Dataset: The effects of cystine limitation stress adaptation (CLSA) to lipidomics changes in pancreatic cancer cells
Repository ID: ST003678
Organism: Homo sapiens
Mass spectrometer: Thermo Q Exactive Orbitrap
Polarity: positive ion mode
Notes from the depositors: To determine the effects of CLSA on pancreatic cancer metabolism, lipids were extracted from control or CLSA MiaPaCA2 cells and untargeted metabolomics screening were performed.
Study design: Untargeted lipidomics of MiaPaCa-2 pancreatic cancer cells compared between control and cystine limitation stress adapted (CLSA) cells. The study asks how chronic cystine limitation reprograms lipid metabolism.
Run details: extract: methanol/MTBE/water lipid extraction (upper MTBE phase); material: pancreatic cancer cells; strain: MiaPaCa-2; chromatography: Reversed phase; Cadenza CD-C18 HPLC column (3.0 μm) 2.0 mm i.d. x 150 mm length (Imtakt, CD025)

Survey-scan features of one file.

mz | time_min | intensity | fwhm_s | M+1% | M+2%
332.2068 | 8.09 | 2.0e6 | 455 | - | -
353.2662 | 8.09 | 1.8e6 | 19 | 21 | -
473.4316 | 8.09 | 8.0e5 | 20 | 47 | -
289.1646 | 8.09 | 7.6e5 | 183 | - | -
361.2416 | 8.09 | 7.0e5 | 99 | - | -
386.3266 | 8.09 | 6.2e5 | 24 | - | -
270.2792 | 8.09 | 6.1e5 | 17 | - | -
397.1836 | 8.09 | 5.8e5 | 24 | - | -
377.2727 | 8.09 | 5.1e5 | 86 | - | -
413.1784 | 8.09 | 4.2e5 | 52 | - | -
486.3067 | 8.09 | 3.6e5 | 35 | - | -
487.4472 | 8.13 | 1.9e6 | 20 | 31 | -
228.1959 | 8.13 | 1.2e6 | 20 | - | -
450.3068 | 8.13 | 1.0e6 | 225 | - | -
445.4000 | 8.13 | 8.6e5 | 20 | - | -
157.0860 | 8.13 | 6.1e5 | 129 | - | -
226.1802 | 8.13 | 6.0e5 | 16 | - | -
454.2649 | 8.13 | 5.5e5 | 48 | - | -
295.1153 | 8.13 | 4.9e5 | 23 | - | -
273.1697 | 8.13 | 4.4e5 | 22 | - | -
564.3016 | 8.13 | 3.8e5 | 21 | - | -
283.1155 | 8.13 | 3.6e5 | 19 | - | -
441.2099 | 8.13 | 3.4e5 | 38 | - | -
459.4156 | 8.17 | 5.8e5 | 17 | - | -
365.2366 | 8.17 | 5.2e5 | 72 | - | -
422.3116 | 8.17 | 4.6e5 | 77 | - | -
209.1537 | 8.17 | 4.5e5 | 22 | - | -
335.2258 | 8.17 | 4.3e5 | 74 | - | -
286.2379 | 8.17 | 4.2e5 | 32 | - | -
424.2181 | 8.17 | 3.4e5 | 34 | - | -
320.3161 | 8.17 | 3.4e5 | 15 | - | -
508.3122 | 8.21 | 9.1e5 | 208 | - | -
286.1650 | 8.21 | 5.0e5 | 16 | - | -
283.1542 | 8.21 | 3.7e5 | 45 | - | -
379.2817 | 8.25 | 1.2e6 | 15 | - | -
260.1857 | 8.25 | 1.0e6 | 431 | - | -
167.1068 | 8.25 | 6.4e5 | 22 | - | -
314.3418 | 8.25 | 6.0e5 | 20 | - | -
269.1382 | 8.25 | 4.4e5 | 32 | - | -
305.1790 | 8.25 | 4.0e5 | 41 | - | -
141.1387 | 8.25 | 3.8e5 | 53 | - | -
233.1579 | 8.25 | 3.6e5 | 43 | - | -
374.3266 | 8.31 | 4.8e6 | 23 | 24 | -
357.3000 | 8.31 | 8.1e5 | 18 | - | -
478.3379 | 8.31 | 5.6e5 | 50 | - | -
486.3430 | 8.31 | 3.5e5 | 34 | - | -
482.3244 | 8.34 | 3.5e6 | 20 | 27 | -
492.3170 | 8.34 | 2.0e6 | 381 | - | -
153.0911 | 8.34 | 7.4e5 | 247 | - | -
304.3001 | 8.34 | 6.3e5 | 26 | - | -
458.4207 | 8.34 | 5.6e5 | 13 | - | -
574.3589 | 8.34 | 3.8e5 | 51 | - | -
195.1229 | 8.34 | 3.5e5 | 59 | - | -
446.2754 | 8.38 | 1.0e6 | 161 | - | -
477.3255 | 8.38 | 6.0e5 | 145 | - | -
392.3008 | 8.38 | 5.3e5 | 204 | - | -
521.3519 | 8.38 | 5.2e5 | 104 | - | -
398.2540 | 8.38 | 4.1e5 | 23 | - | -
241.1435 | 8.38 | 3.7e5 | 42 | - | -
402.3581 | 8.38 | 3.4e5 | 22 | - | -
349.2415 | 8.42 | 6.1e5 | 99 | - | -
201.1123 | 8.42 | 4.6e5 | 20 | - | -
225.1122 | 8.47 | 3.8e5 | 59 | - | -
319.2310 | 8.47 | 3.5e5 | 29 | - | -
564.3745 | 8.47 | 3.4e5 | 38 | - | -
288.2535 | 8.47 | 3.4e5 | 37 | - | -
144.1748 | 8.51 | 4.5e6 | 38 | - | -
304.2118 | 8.51 | 2.0e6 | 450 | - | -
258.1701 | 8.51 | 5.4e5 | 68 | - | -
392.1918 | 8.51 | 4.2e5 | 14 | - | -
194.1177 | 8.51 | 4.0e5 | 53 | - | -
374.2538 | 8.55 | 3.7e6 | 363 | - | -
390.2850 | 8.55 | 3.3e6 | 453 | - | -
302.2326 | 8.55 | 1.6e6 | 363 | 22 | -
356.2431 | 8.55 | 1.5e6 | 360 | - | -
402.2488 | 8.55 | 1.4e6 | 390 | - | -
504.3536 | 8.55 | 1.0e6 | 288 | 35 | -
414.2852 | 8.55 | 7.6e5 | 124 | - | -
292.2120 | 8.55 | 4.4e5 | 14 | - | -
258.2066 | 8.55 | 4.2e5 | 16 | - | -
243.1229 | 8.55 | 3.4e5 | 16 | - | -
182.9854 | 8.59 | 7.0e5 | 11 | - | -
229.1072 | 8.59 | 3.7e5 | 38 | - | -
444.3324 | 8.61 | 4.1e5 | 13 | - | -
453.2528 | 8.61 | 3.6e5 | 24 | - | -
349.2053 | 8.61 | 3.6e5 | 31 | - | -
438.2696 | 8.66 | 1.1e6 | 28 | - | -
292.1392 | 8.66 | 3.4e5 | 60 | - | -
170.0894 | 8.69 | 3.7e5 | 17 | - | -
389.2728 | 8.76 | 7.4e5 | 351 | - | -
169.1701 | 8.76 | 4.2e5 | 9 | - | -
255.1229 | 8.76 | 3.4e5 | 17 | - | -
381.2316 | 8.80 | 3.9e5 | 36 | - | -
304.2483 | 8.84 | 6.1e5 | 275 | - | -
384.3837 | 8.84 | 4.7e5 | 15 | - | -
466.3015 | 8.84 | 4.7e5 | 19 | - | -
274.2012 | 8.87 | 1.5e6 | 455 | - | -
215.1279 | 8.87 | 9.4e5 | 485 | - | -
374.2174 | 8.87 | 8.9e5 | 387 | - | -
364.2573 | 8.87 | 5.1e5 | 40 | - | -
